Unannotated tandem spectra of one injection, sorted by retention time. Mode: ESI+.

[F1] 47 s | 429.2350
57.071 (int. 12)
70.066 (int. 21)
74.097 (int. 100)
86.097 (int. 6)
116.071 (int. 25)
408.727 (int. 4)

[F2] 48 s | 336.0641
165.102 (int. 15)
251.048 (int. 37)
265.026 (int. 6)
267.043 (int. 15)
269.058 (int. 100)
285.054 (int. 7)
295.038 (int. 22)
313.049 (int. 39)

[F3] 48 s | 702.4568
74.097 (int. 100)
147.186 (int. 15)
183.163 (int. 82)
185.159 (int. 18)
208.997 (int. 5)
277.889 (int. 4)
303.317 (int. 8)
499.928 (int. 5)

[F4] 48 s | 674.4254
74.097 (int. 100)
147.185 (int. 15)
183.162 (int. 72)
185.159 (int. 18)
217.223 (int. 23)
217.250 (int. 20)
301.010 (int. 5)
303.338 (int. 10)

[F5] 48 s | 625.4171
74.097 (int. 100)
147.185 (int. 11)
183.163 (int. 25)
185.159 (int. 37)

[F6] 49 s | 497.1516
221.881 (int. 5)
224.003 (int. 5)
247.055 (int. 4)
265.066 (int. 4)
291.046 (int. 8)
293.061 (int. 16)
321.056 (int. 100)
497.154 (int. 12)

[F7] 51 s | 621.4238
74.097 (int. 100)
147.186 (int. 10)
183.162 (int. 56)
185.159 (int. 13)

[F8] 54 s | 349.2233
57.071 (int. 10)
74.097 (int. 100)
107.050 (int. 4)
120.081 (int. 4)
206.117 (int. 6)
242.961 (int. 8)
260.973 (int. 11)
331.037 (int. 5)

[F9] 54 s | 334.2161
57.071 (int. 12)
74.097 (int. 100)
138.053 (int. 5)
197.129 (int. 23)
237.122 (int. 9)

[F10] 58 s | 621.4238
74.097 (int. 100)
147.186 (int. 9)
183.162 (int. 48)
185.159 (int. 12)

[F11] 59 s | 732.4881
74.097 (int. 100)
104.003 (int. 4)
147.186 (int. 13)
183.163 (int. 78)
185.159 (int. 31)
301.010 (int. 5)
384.892 (int. 4)
638.638 (int. 4)

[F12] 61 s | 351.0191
70.066 (int. 5)
107.050 (int. 13)
209.001 (int. 16)
261.981 (int. 15)
315.042 (int. 4)
333.053 (int. 100)
351.019 (int. 70)

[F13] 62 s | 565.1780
70.066 (int. 7)
204.997 (int. 5)
235.019 (int. 6)
272.003 (int. 4)
323.077 (int. 8)
341.062 (int. 28)
359.072 (int. 100)
369.056 (int. 25)
519.170 (int. 10)
537.183 (int. 27)

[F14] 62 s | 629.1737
70.066 (int. 5)
204.997 (int. 5)
235.019 (int. 5)
272.003 (int. 5)
323.051 (int. 4)
341.061 (int. 29)
359.072 (int. 100)
369.056 (int. 28)
583.162 (int. 8)
601.177 (int. 20)

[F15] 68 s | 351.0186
70.066 (int. 5)
107.049 (int. 11)
209.001 (int. 13)
261.980 (int. 15)
315.043 (int. 5)
333.053 (int. 100)
351.019 (int. 69)

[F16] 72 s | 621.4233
74.097 (int. 100)
147.186 (int. 9)
183.162 (int. 48)
185.160 (int. 11)

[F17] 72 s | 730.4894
74.097 (int. 100)
147.186 (int. 14)
183.162 (int. 91)
185.159 (int. 18)

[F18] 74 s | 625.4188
70.066 (int. 8)
74.097 (int. 100)
84.081 (int. 5)
147.186 (int. 12)
183.162 (int. 24)
185.159 (int. 35)

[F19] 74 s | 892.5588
74.097 (int. 75)
104.964 (int. 5)
147.186 (int. 13)
183.162 (int. 100)
185.160 (int. 10)
221.067 (int. 10)
221.093 (int. 9)
224.119 (int. 5)
303.324 (int. 5)
401.293 (int. 18)
403.291 (int. 13)
444.749 (int. 4)
696.955 (int. 6)

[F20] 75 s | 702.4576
53.003 (int. 6)
74.097 (int. 100)
100.134 (int. 5)
147.186 (int. 12)
183.162 (int. 94)
185.159 (int. 21)
253.233 (int. 6)
303.331 (int. 13)
392.044 (int. 5)
393.046 (int. 6)

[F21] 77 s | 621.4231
74.097 (int. 100)
147.186 (int. 9)
183.162 (int. 49)
185.159 (int. 11)

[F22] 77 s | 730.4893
74.097 (int. 100)
147.186 (int. 14)
183.162 (int. 96)
185.159 (int. 19)
292.228 (int. 6)

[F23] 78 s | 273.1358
185.107 (int. 22)
195.092 (int. 13)
218.063 (int. 5)
228.113 (int. 100)
255.113 (int. 8)
273.135 (int. 82)

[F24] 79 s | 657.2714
60.045 (int. 9)
70.066 (int. 100)
86.097 (int. 4)
183.113 (int. 5)
185.091 (int. 4)
199.108 (int. 16)
227.102 (int. 27)
229.118 (int. 4)
344.186 (int. 6)
357.348 (int. 4)
365.144 (int. 5)

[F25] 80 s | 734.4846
74.097 (int. 100)
84.082 (int. 4)
147.186 (int. 12)
183.162 (int. 52)
185.159 (int. 53)
221.058 (int. 6)
221.082 (int. 6)

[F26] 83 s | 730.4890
74.097 (int. 100)
147.186 (int. 16)
183.162 (int. 96)
185.159 (int. 19)
292.228 (int. 5)

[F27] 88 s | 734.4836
70.066 (int. 5)
74.097 (int. 100)
147.186 (int. 8)
183.162 (int. 53)
185.159 (int. 46)
294.223 (int. 7)

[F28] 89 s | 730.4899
74.097 (int. 100)
147.186 (int. 13)
183.162 (int. 89)
185.159 (int. 18)
292.229 (int. 5)

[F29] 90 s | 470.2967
57.070 (int. 8)
70.066 (int. 75)
74.097 (int. 100)
155.081 (int. 4)
183.149 (int. 10)
229.155 (int. 20)
266.113 (int. 15)
351.202 (int. 16)

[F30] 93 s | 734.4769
74.097 (int. 100)
147.186 (int. 12)
183.162 (int. 50)
184.165 (int. 4)
185.159 (int. 55)
294.225 (int. 4)

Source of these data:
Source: Bacillus subtilis
Study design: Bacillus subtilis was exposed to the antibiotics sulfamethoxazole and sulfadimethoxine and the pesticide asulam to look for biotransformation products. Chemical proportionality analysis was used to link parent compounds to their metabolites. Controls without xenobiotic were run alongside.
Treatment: sulfamethoxazole
Data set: ChemProp2-Xenobiotic Metabolism
Keywords: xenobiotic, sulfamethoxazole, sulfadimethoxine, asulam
